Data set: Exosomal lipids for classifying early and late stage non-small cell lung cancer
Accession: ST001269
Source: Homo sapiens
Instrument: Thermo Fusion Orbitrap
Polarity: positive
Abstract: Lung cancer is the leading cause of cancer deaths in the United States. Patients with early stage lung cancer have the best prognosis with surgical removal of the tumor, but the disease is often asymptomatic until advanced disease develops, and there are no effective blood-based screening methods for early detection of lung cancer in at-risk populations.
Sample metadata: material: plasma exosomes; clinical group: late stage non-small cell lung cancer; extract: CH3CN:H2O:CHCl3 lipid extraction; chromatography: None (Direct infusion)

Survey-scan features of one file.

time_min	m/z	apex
0.90	307.261	1.9e6
0.90	940.805	1.1e6
0.90	302.305	8.2e5
0.90	321.240	5.8e5
0.90	279.229	3.6e5
0.99	896.770	3.2e7
0.99	898.786	2.6e7
0.99	900.801	1.9e7
0.99	872.770	1.8e7
0.99	874.786	1.3e7
0.99	758.569	1.1e7
0.99	894.755	9.9e6
0.99	753.613	8.3e6
0.99	760.585	8.2e6
0.99	876.801	7.5e6
0.99	786.601	6.7e6
0.99	666.618	4.5e6
0.99	870.755	4.3e6
0.99	329.243	3.8e6
0.99	848.770	3.7e6
0.99	784.585	3.3e6
0.99	445.375	2.9e6
0.99	905.757	2.7e6
0.99	877.726	2.5e6
0.99	810.601	2.4e6
0.99	702.622	2.3e6
0.99	360.324	2.3e6
0.99	664.457	2.2e6
0.99	879.741	2.1e6
0.99	904.824	1.6e6
0.99	369.352	1.5e6
0.99	892.739	1.4e6
0.99	244.191	1.3e6
0.99	353.136	1.3e6
0.99	397.390	1.3e6
0.99	829.799	1.2e6
0.99	708.640	1.2e6
0.99	565.567	1.2e6
0.99	914.792	1.2e6
0.99	881.757	1.1e6
0.99	671.574	1.0e6
0.99	942.823	1.0e6
0.99	397.230	9.3e5
0.99	408.308	9.2e5
0.99	897.785	9.1e5
0.99	780.551	8.8e5
0.99	279.093	8.8e5
0.99	355.368	8.5e5
0.99	846.755	8.3e5
0.99	391.284	8.3e5
0.99	703.575	8.3e5
0.99	371.147	8.0e5
0.99	546.400	8.0e5
0.99	806.569	7.6e5
0.99	590.426	7.6e5
0.99	680.634	7.3e5
0.99	690.618	7.2e5
0.99	717.700	6.9e5
0.99	775.595	6.9e5
0.99	901.817	6.9e5
0.99	537.535	6.8e5
0.99	419.316	6.8e5
0.99	348.274	6.6e5
0.99	564.429	6.5e5
0.99	369.199	6.3e5
0.99	936.776	6.1e5
0.99	926.817	5.9e5
0.99	930.848	5.7e5
0.99	330.210	5.7e5
0.99	628.551	5.7e5
0.99	593.442	5.7e5
0.99	956.864	5.7e5
0.99	659.481	5.6e5
0.99	386.326	5.5e5
0.99	571.429	5.5e5
0.99	983.875	5.4e5
0.99	549.416	5.4e5
0.99	615.455	5.4e5
0.99	585.483	5.3e5
0.99	868.739	5.2e5
0.99	613.514	4.9e5
0.99	384.217	4.9e5
0.99	502.374	4.9e5
0.99	766.531	4.8e5
0.99	458.348	4.7e5
0.99	593.598	4.7e5
0.99	918.823	4.3e5
0.99	681.494	4.3e5
0.99	321.315	4.3e5
0.99	624.520	4.1e5
0.99	335.165	4.1e5
0.99	722.505	4.1e5
0.99	607.465	4.1e5
0.99	299.258	4.1e5
0.99	591.532	4.0e5
0.99	813.620	4.0e5
0.99	732.554	3.9e5
0.99	643.622	3.9e5
0.99	924.801	3.8e5
0.99	645.466	3.7e5
